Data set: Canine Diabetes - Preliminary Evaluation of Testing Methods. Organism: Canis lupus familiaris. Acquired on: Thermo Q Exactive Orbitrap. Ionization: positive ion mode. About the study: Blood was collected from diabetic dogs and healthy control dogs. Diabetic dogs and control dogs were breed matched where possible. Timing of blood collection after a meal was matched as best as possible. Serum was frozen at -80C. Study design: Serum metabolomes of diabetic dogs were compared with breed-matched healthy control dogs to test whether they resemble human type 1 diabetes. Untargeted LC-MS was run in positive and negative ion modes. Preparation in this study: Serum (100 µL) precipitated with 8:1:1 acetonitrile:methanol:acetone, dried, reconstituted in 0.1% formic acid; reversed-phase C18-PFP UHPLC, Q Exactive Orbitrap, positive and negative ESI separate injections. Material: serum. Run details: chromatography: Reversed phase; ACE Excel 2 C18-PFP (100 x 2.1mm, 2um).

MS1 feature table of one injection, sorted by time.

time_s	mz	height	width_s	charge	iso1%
933	81.5204	2.8e5	1	-	-
934	85.0760	7.5e5	1	-	-
934	338.1232	4.0e5	3	1	19
934	89.5066	6.8e5	1	-	-
934	91.0084	3.9e5	7	-	-
934	109.0225	4.5e5	10	-	-
935	89.5066	6.3e5	1	-	-
935	110.9894	3.1e5	4	-	-
935	85.0760	3.3e5	1	-	-
935	311.2934	1.9e5	2	1	25
935	70.9910	1.9e5	5	-	-
936	402.3567	3.0e5	5	1	30
937	89.5065	6.4e5	2	-	-
938	81.5203	2.6e5	1	-	-
938	70.9909	2.0e5	9	-	-
939	92.5031	3.5e5	7	-	-
939	89.5066	6.5e5	2	-	-
939	110.9910	2.6e5	2	-	-
940	81.5203	2.8e5	2	-	-
940	85.0759	6.1e5	1	-	-
940	559.1299	4.3e5	3	1	53
940	519.1376	2.8e5	3	1	54
940	113.0704	2.1e5	1	-	-
940	81.0447	2.0e5	41	-	-
940	331.1892	5.5e5	3	1	25
940	371.0999	4.6e5	3	1	36
940	557.1734	1.9e5	3	1	45
940	407.7471	1.9e5	15	-	-
940	109.0225	4.0e5	15	-	-
941	89.5065	7.0e5	3	-	-
941	89.0080	4.8e5	4	-	-
941	91.0083	4.1e5	3	-	-
941	110.9888	3.1e5	10	-	-
942	85.0759	5.4e5	1	-	-
943	759.5710	5.5e5	134	-	-
943	91.0082	3.6e5	2	-	-
944	113.0704	2.5e5	1	-	-
944	89.0080	4.8e5	4	-	-
944	81.5203	3.0e5	7	-	-
944	85.0759	8.1e5	1	-	-
944	329.2466	3.4e5	3	-	-
945	91.0083	4.0e5	3	-	-
945	89.5065	7.0e5	2	-	-
945	85.0759	4.2e5	1	-	-
945	92.5031	3.5e5	5	-	-
946	70.9909	1.9e5	5	-	-
946	92.5031	3.4e5	2	-	-
946	270.2781	2.9e5	3	1	21
947	85.0759	8.2e5	1	-	-
947	89.5065	6.6e5	2	-	-
947	367.1879	3.8e5	3	1	21
947	113.0704	1.9e5	1	-	-
948	427.2442	5.0e5	3	-	-
948	422.2887	4.2e5	3	1	25
948	127.1115	5.0e5	3	-	-
948	405.2623	3.2e5	2	1	26
949	89.5065	6.2e5	1	-	-
949	89.0080	4.8e5	4	-	-
949	400.3409	1.3e6	5	1	24
950	110.9894	3.2e5	7	-	-
950	89.5066	6.4e5	1	-	-
950	92.5031	3.2e5	3	-	-
951	85.0759	6.6e5	2	-	-
951	89.0080	4.1e5	1	-	-
951	74.0600	3.0e5	38	-	-
951	758.5676	1.2e6	134	-	-
951	92.5031	3.4e5	2	-	-
951	113.0704	2.4e5	1	-	-
951	256.9150	2.4e5	29	-	-
952	284.9099	2.8e5	43	-	-
953	89.0081	4.7e5	8	-	-
953	92.5031	3.1e5	1	-	-
953	81.5204	3.0e5	11	-	-
954	109.0225	3.6e5	4	-	-
954	113.0704	2.3e5	1	-	-
954	91.0083	3.8e5	1	-	-
954	85.0760	2.1e5	1	-	-
955	70.9910	2.2e5	9	-	-
955	89.5066	6.6e5	5	-	-
955	552.4010	5.2e5	7	-	-
955	352.1770	8.1e5	3	1	22
956	85.0760	5.9e5	1	-	-
957	89.5066	6.2e5	2	-	-
957	140.0817	2.1e5	1	-	-
957	91.0084	4.0e5	6	-	-
957	85.0760	4.0e5	1	-	-
957	92.5031	3.3e5	2	-	-
957	110.9875	2.5e5	2	-	-
958	287.2360	3.9e5	2	1	21
958	485.3590	3.6e5	3	1	30
958	85.0759	1.2e6	1	-	-
958	113.0704	5.1e5	1	-	-
958	103.0864	2.8e5	1	-	-
958	128.1180	2.8e5	1	-	-
958	81.0447	2.5e5	6	-	-
958	126.1025	2.0e5	1	-	-
959	92.5031	3.3e5	4	-	-
959	427.3593	6.1e5	7	-	-
959	89.5065	6.0e5	1	-	-
959	109.0225	3.9e5	10	-	-
